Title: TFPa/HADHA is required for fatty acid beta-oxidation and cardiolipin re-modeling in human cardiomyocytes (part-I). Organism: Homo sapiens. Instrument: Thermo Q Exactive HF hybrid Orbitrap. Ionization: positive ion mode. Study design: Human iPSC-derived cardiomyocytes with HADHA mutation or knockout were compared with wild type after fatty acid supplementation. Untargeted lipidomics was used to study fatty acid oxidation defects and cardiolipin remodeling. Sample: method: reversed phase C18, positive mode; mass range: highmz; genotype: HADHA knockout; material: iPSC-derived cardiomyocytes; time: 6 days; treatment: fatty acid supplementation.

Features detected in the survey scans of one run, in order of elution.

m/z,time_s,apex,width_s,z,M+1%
1270.9838,392,2.7e5,5,2,155
1610.2292,392,2.3e5,5,2,146
1807.3978,392,2.2e5,4,1,98
1983.0725,392,2.2e5,4,2,120
1587.7353,392,2.1e5,5,1,67
1982.5838,392,2.0e5,4,1,133
1561.1999,392,1.9e5,7,1,104
1971.5786,392,1.6e5,3,2,151
1563.7225,392,1.6e5,4,2,119
1633.7600,392,1.6e5,4,1,98
1677.8319,392,1.5e5,4,2,127
1552.7311,392,1.5e5,4,1,60
1379.8764,392,1.5e5,4,1,70
1486.1572,392,1.4e5,5,1,115
1597.7222,392,1.3e5,5,2,142
1357.8934,392,1.2e5,4,1,89
1970.0569,392,1.2e5,4,1,105
1959.5689,392,1.2e5,4,-,-
1603.2418,392,1.2e5,2,1,96
1706.3057,392,1.2e5,6,-,-
1621.7374,392,1.1e5,6,1,138
1555.1740,392,1.1e5,5,1,69
1709.3077,392,1.1e5,5,-,-
1975.5371,392,1.1e5,3,2,140
1553.2319,392,1.1e5,4,-,-
1981.0608,392,9.9e4,5,2,128
1573.7268,392,9.9e4,4,-,-
1781.3803,392,9.9e4,6,1,113
1325.8696,392,9.5e4,4,1,78
1978.0392,392,8.9e4,3,-,-
1941.5073,392,8.9e4,4,-,-
1513.1851,392,8.7e4,5,-,-
1276.4933,392,8.7e4,4,-,-
1988.0296,392,7.9e4,3,-,-
1930.5236,392,7.6e4,3,1,133
1437.1446,392,7.5e4,4,-,-
1646.7600,392,7.3e4,5,2,195
1584.7032,392,7.3e4,3,1,85
1509.1490,392,7.2e4,6,1,119
1682.7884,392,7.1e4,5,-,-
